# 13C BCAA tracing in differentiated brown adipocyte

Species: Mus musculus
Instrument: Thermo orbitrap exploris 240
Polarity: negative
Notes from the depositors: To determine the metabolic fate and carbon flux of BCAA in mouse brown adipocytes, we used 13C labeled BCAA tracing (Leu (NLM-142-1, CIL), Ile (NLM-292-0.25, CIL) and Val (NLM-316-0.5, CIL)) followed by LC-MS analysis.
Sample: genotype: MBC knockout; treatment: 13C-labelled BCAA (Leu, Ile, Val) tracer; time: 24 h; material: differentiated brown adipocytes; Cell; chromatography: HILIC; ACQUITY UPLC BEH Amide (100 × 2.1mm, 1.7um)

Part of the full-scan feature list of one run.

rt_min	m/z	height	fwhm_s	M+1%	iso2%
6.51	140.033	1.0e5	4	-	-
6.51	630.932	6.9e4	3	-	-
6.52	286.974	3.9e5	12	-	-
6.52	204.971	3.7e5	13	-	-
6.52	516.952	3.1e5	8	-	-
6.52	434.948	3.0e5	9	-	-
6.52	352.945	1.8e5	12	-	-
6.52	704.919	1.2e5	5	-	-
6.52	270.943	1.1e5	10	-	-
6.52	495.947	1.1e5	5	-	-
6.52	100.986	9.9e4	8	-	-
6.52	536.948	9.4e4	4	-	-
6.52	528.932	9.3e4	6	42	-
6.52	548.929	9.2e4	4	-	-
6.52	646.877	7.8e4	5	-	-
6.54	521.102	1.3e5	3	-	-
6.54	202.033	1.3e5	7	-	-
6.54	487.931	1.2e5	4	-	-
6.54	556.944	8.6e4	8	-	-
6.54	305.045	8.5e4	13	-	-
6.54	392.938	6.8e4	9	-	-
6.54	454.945	6.8e4	3	-	-
6.55	165.019	6.3e5	4	7	-
6.55	286.060	8.8e4	4	-	-
6.58	194.906	3.4e5	6	-	-
6.59	74.025	8.7e5	2	-	-
6.59	203.029	7.7e5	9	5	-
6.59	265.083	2.4e5	5	-	-
6.62	156.028	5.4e5	2	-	-
6.62	165.040	3.4e5	5	-	-
6.62	94.981	2.4e5	5	-	-
6.62	292.016	2.2e5	7	-	-
6.62	75.028	2.1e5	4	-	-
6.62	309.040	2.0e5	4	18	12
6.62	154.947	1.8e5	6	-	-
6.62	193.035	1.7e5	8	-	-
6.62	232.979	1.6e5	11	-	-
6.62	101.981	1.4e5	12	-	-
6.62	247.990	1.3e5	3	-	-
6.62	120.029	1.3e5	10	11	-
6.62	150.042	1.1e5	6	-	-
6.62	105.010	1.1e5	3	-	-
6.62	159.002	1.0e5	4	-	-
6.62	159.030	7.1e4	17	-	-
6.62	215.065	6.8e4	3	-	-
6.62	296.099	6.8e4	7	-	-
6.63	196.994	1.4e5	12	-	-
6.63	123.902	1.3e5	11	-	-
6.63	521.102	1.1e5	4	42	-
6.63	173.957	1.0e5	11	-	-
6.63	236.953	9.9e4	13	-	-
6.63	232.925	9.4e4	7	-	-
6.63	246.059	9.2e4	12	-	-
6.63	138.042	7.8e4	9	-	-
6.63	174.955	7.7e4	5	-	-
6.63	114.936	7.6e4	7	-	-
6.63	181.048	6.8e4	18	-	-
6.65	116.929	3.0e5	12	-	-
6.65	398.178	9.2e4	6	-	-
6.65	395.178	8.9e4	5	-	-
6.66	101.024	8.5e5	2	-	-
6.66	194.906	7.0e5	11	-	-
6.66	302.073	2.4e5	5	11	-
6.66	313.931	7.8e4	11	-	-
6.68	112.986	6.5e5	6	-	-
6.68	195.906	1.1e5	12	-	-
6.68	315.081	8.7e4	12	-	-
6.68	131.046	7.5e4	4	-	-
6.68	170.043	6.8e4	3	-	-
6.69	115.040	4.3e5	2	-	-
6.69	102.028	4.0e5	4	-	-
6.69	248.999	3.8e5	4	13	10
6.69	166.996	3.3e5	4	13	-
6.69	235.954	2.3e5	12	-	-
6.69	331.003	1.7e5	4	16	-
6.69	288.992	1.3e5	4	-	-
6.69	272.883	9.9e4	11	-	-
6.69	370.994	9.7e4	4	-	-
6.69	103.031	9.2e4	3	-	-
6.69	413.005	9.1e4	4	-	-
6.69	227.937	7.0e4	4	-	-
6.70	71.050	1.2e5	4	-	-
6.70	116.043	1.0e5	3	-	-
6.70	175.025	6.9e4	11	-	-
6.72	143.035	1.1e5	4	-	-
6.72	335.067	8.2e4	3	-	-
6.73	161.046	3.3e5	8	15	16
6.73	166.062	2.1e5	6	-	-
6.73	228.064	1.5e5	3	-	-
6.73	203.056	8.0e4	3	-	-
6.74	164.039	2.8e5	5	-	-
6.74	262.955	7.0e4	14	-	-
6.76	145.060	3.8e5	6	-	-
6.76	115.031	7.5e4	4	-	-
6.76	169.073	6.8e4	5	-	-
6.77	115.002	1.9e5	6	-	-
6.77	286.102	1.4e5	7	-	-
6.77	413.053	1.1e5	8	-	-
6.77	371.042	6.9e4	8	-	-
6.79	112.986	7.7e5	6	-	-
6.79	249.047	4.4e5	7	15	14
6.79	119.035	4.3e5	21	7	-
6.79	308.099	1.2e5	4	-	-
6.79	189.088	9.8e4	3	-	-
6.80	481.164	7.5e5	3	36	-
6.80	291.131	6.9e5	3	-	-
6.80	127.051	5.9e5	4	18	18
6.80	188.056	5.7e5	3	12	-
6.80	319.027	4.2e5	6	9	9
6.80	395.116	4.2e5	4	28	29
6.80	190.063	3.6e5	3	-	-
6.80	483.171	3.1e5	3	-	-
6.80	161.009	2.9e5	4	-	-
6.80	218.150	2.8e5	4	-	-
6.80	128.035	2.8e5	4	13	-
6.80	335.095	2.7e5	4	30	26
6.80	563.167	2.4e5	3	35	-
6.80	133.014	2.2e5	7	7	-
6.80	293.138	1.8e5	3	-	-
6.80	417.098	1.5e5	5	41	26
6.80	477.119	1.4e5	5	31	26
6.80	503.146	1.3e5	4	39	-
6.80	125.036	1.2e5	3	-	-
6.80	329.087	1.2e5	3	-	-
6.80	203.021	9.8e4	6	-	-
6.80	317.127	8.7e4	3	-	-
6.80	314.110	8.5e4	3	-	-
6.80	361.074	7.8e4	4	-	-
6.80	505.153	7.3e4	3	-	-
6.80	302.045	6.9e4	3	-	-
6.81	117.010	6.0e5	4	-	-
6.81	215.140	2.2e5	4	-	-
6.81	136.107	1.5e5	115	-	-
6.81	115.006	1.4e5	3	-	-
6.81	202.074	1.1e5	2	-	-
6.81	145.066	1.0e5	5	-	-
6.81	202.085	8.7e4	7	-	-
6.81	115.001	7.8e4	3	-	-
6.81	114.936	6.9e4	8	-	-
6.83	112.986	7.4e5	13	-	-
6.83	309.068	3.5e5	8	-	-
6.83	331.050	1.7e5	9	17	13
6.83	289.040	1.3e5	8	16	-
6.83	197.007	8.1e4	3	-	-
6.83	499.101	7.1e4	5	25	-
6.84	74.025	5.0e5	11	-	-
6.84	272.087	4.3e5	4	15	12
6.84	391.071	1.4e5	8	18	14
6.84	72.009	7.9e4	5	-	-
6.85	189.013	4.3e5	3	-	-
6.85	167.044	3.1e5	9	-	-
6.85	278.001	3.0e5	4	-	-
6.85	186.038	2.0e5	4	-	-
6.85	231.060	1.4e5	3	-	-
6.85	203.029	9.5e4	14	-	-
6.87	131.046	2.3e5	4	-	-
6.87	197.033	1.5e5	2	-	-
6.87	218.067	8.8e4	3	-	-
6.88	182.997	2.7e5	3	-	-
6.89	145.051	2.4e5	4	-	-
6.91	119.035	3.6e5	6	-	-
6.91	295.043	3.1e5	4	9	9
6.91	139.038	1.6e5	4	-	-
6.91	205.009	1.6e5	4	15	9
6.91	317.025	1.0e5	4	-	-
6.91	245.002	9.9e4	4	16	-
6.91	142.012	8.7e4	5	-	-
6.91	119.026	8.1e4	5	-	-
6.91	269.002	7.8e4	3	-	-
6.91	247.068	6.9e4	5	-	-
6.91	287.013	6.8e4	6	-	-
6.92	214.049	8.5e4	3	-	-
6.92	146.994	8.4e4	4	-	-
6.92	243.062	6.8e4	4	-	-
6.95	172.958	6.3e5	9	-	-
6.95	120.029	9.7e4	6	-	-
6.96	146.966	7.8e5	5	-	-
6.96	73.030	4.6e5	43	7	4
6.96	143.991	1.0e5	9	-	-
6.96	200.054	8.3e4	9	-	-
6.96	221.004	7.5e4	4	-	-
6.96	99.009	7.1e4	6	-	-
6.98	131.035	2.6e5	4	-	-
6.98	179.038	1.2e5	11	10	-
6.99	147.069	1.4e5	6	-	-
6.99	319.091	1.0e5	3	-	-
6.99	504.084	9.1e4	4	-	-
6.99	324.051	8.9e4	3	-	-
6.99	402.164	7.9e4	2	-	-
7.00	242.080	8.1e5	3	7	-
7.00	330.077	5.5e5	3	21	-
7.00	188.056	5.2e5	3	-	-
7.00	253.010	4.4e5	4	-	-
7.00	398.119	3.6e5	4	12	-
7.00	400.099	1.6e5	4	-	-
7.00	480.123	1.6e5	4	-	-
7.00	420.101	1.4e5	4	-	-
7.00	171.006	1.3e5	4	-	-
7.00	302.101	1.3e5	4	-	-
7.00	338.099	1.3e5	3	-	-
